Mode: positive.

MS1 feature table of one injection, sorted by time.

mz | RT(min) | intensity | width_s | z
542.563 | 16.74 | 1.4e1 | 4 | -
762.740 | 16.74 | 1.3e1 | 7 | -
594.594 | 16.74 | 5.9e1 | 16 | -
608.606 | 16.74 | 5.0e1 | 10 | -
622.628 | 16.74 | 4.5e1 | 5 | -
550.539 | 16.74 | 3.7e1 | 3 | -
170.096 | 16.74 | 1.9e1 | 4 | -
599.527 | 16.74 | 1.5e1 | 5 | -
634.625 | 16.75 | 5.5e1 | 10 | -
605.574 | 16.75 | 3.9e1 | 19 | -
547.502 | 16.75 | 1.7e1 | 8 | -
593.465 | 16.75 | 1.5e1 | 4 | -
596.602 | 16.76 | 4.1e1 | 6 | -
182.193 | 16.76 | 3.5e1 | 42 | -
643.578 | 16.76 | 3.1e1 | 3 | -
273.168 | 16.76 | 2.9e1 | 2 | -
698.652 | 16.76 | 2.2e1 | 10 | -
546.509 | 16.76 | 1.9e1 | 4 | -
559.501 | 16.76 | 1.6e1 | 6 | -
560.524 | 16.77 | 2.1e1 | 3 | -
250.180 | 16.77 | 1.4e1 | 5 | -
662.652 | 16.78 | 4.6e1 | 17 | -
614.545 | 16.78 | 3.2e1 | 5 | -
646.634 | 16.78 | 3.1e1 | 6 | -
512.512 | 16.78 | 2.7e1 | 4 | -
600.548 | 16.78 | 2.4e1 | 9 | -
563.536 | 16.78 | 2.3e1 | 11 | -
393.302 | 16.79 | 5.2e1 | 4 | -
638.649 | 16.79 | 3.0e1 | 3 | -
529.432 | 16.79 | 1.2e1 | 5 | -
527.433 | 16.79 | 1.0e1 | 4 | -
171.153 | 16.79 | 1.0e1 | 5 | -
537.165 | 16.79 | 4.9e1 | 3 | -
646.617 | 16.79 | 3.9e1 | 8 | -
690.677 | 16.79 | 2.8e1 | 4 | -
102.094 | 16.79 | 1.9e1 | 8 | -
537.174 | 16.80 | 4.9e1 | 6 | -
610.611 | 16.80 | 4.5e1 | 9 | -
591.564 | 16.80 | 3.1e1 | 2 | -
182.197 | 16.80 | 2.5e1 | 9 | -
423.247 | 16.80 | 8.3e0 | 3 | -
259.150 | 16.80 | 8.1e0 | 6 | -
590.564 | 16.81 | 4.6e1 | 3 | -
552.546 | 16.81 | 3.6e1 | 8 | -
678.682 | 16.81 | 3.0e1 | 5 | -
677.682 | 16.81 | 2.6e1 | 3 | -
149.030 | 16.81 | 2.6e1 | 5 | -
553.554 | 16.81 | 2.4e1 | 3 | -
522.499 | 16.81 | 2.4e1 | 5 | -
406.339 | 16.81 | 2.2e1 | 7 | -
217.104 | 16.81 | 2.0e1 | 6 | -
215.133 | 16.81 | 1.8e1 | 8 | -
487.357 | 16.81 | 1.2e1 | 6 | -
493.458 | 16.81 | 1.2e1 | 4 | -
441.310 | 16.81 | 1.0e1 | 3 | -
701.662 | 16.81 | 1.0e1 | 5 | -
564.550 | 16.82 | 4.6e1 | 11 | -
406.330 | 16.82 | 2.4e1 | 5 | -
484.483 | 16.82 | 1.1e1 | 6 | -
588.536 | 16.83 | 3.3e1 | 5 | -
690.690 | 16.83 | 2.9e1 | 6 | -
629.567 | 16.83 | 2.5e1 | 5 | -
615.547 | 16.83 | 2.4e1 | 5 | -
665.665 | 16.83 | 2.4e1 | 4 | -
716.690 | 16.83 | 2.2e1 | 6 | -
533.495 | 16.83 | 1.7e1 | 4 | -
531.485 | 16.83 | 1.0e1 | 6 | -
743.723 | 16.83 | 1.0e1 | 5 | -
636.628 | 16.84 | 4.7e1 | 4 | -
540.541 | 16.84 | 3.2e1 | 9 | -
666.650 | 16.84 | 2.9e1 | 4 | -
575.518 | 16.84 | 2.9e1 | 4 | -
399.311 | 16.84 | 1.7e1 | 4 | -
626.676 | 16.84 | 1.5e1 | 8 | -
620.605 | 16.85 | 5.1e1 | 11 | -
618.601 | 16.85 | 4.9e1 | 15 | -
604.584 | 16.85 | 4.1e1 | 3 | -
522.506 | 16.85 | 2.1e1 | 6 | -
331.219 | 16.85 | 1.0e1 | 5 | -
355.286 | 16.85 | 1.3e1 | 6 | -
632.601 | 16.86 | 4.3e1 | 6 | -
635.608 | 16.86 | 4.0e1 | 4 | -
550.532 | 16.86 | 3.5e1 | 9 | -
562.540 | 16.86 | 3.3e1 | 6 | -
694.668 | 16.86 | 3.3e1 | 7 | -
688.665 | 16.86 | 2.8e1 | 3 | -
674.664 | 16.86 | 2.5e1 | 5 | -
659.609 | 16.86 | 2.4e1 | 4 | -
556.588 | 16.86 | 2.2e1 | 5 | -
572.527 | 16.86 | 1.9e1 | 4 | -
750.798 | 16.86 | 1.0e1 | 4 | -
495.467 | 16.86 | 1.0e1 | 6 | -
632.618 | 16.87 | 4.7e1 | 5 | -
658.623 | 16.87 | 3.6e1 | 9 | -
664.661 | 16.87 | 3.0e1 | 5 | -
645.603 | 16.87 | 2.8e1 | 11 | -
577.542 | 16.87 | 2.8e1 | 9 | -
414.267 | 16.87 | 2.0e1 | 3 | -
714.666 | 16.87 | 1.9e1 | 6 | -
711.661 | 16.87 | 1.1e1 | 5 | -
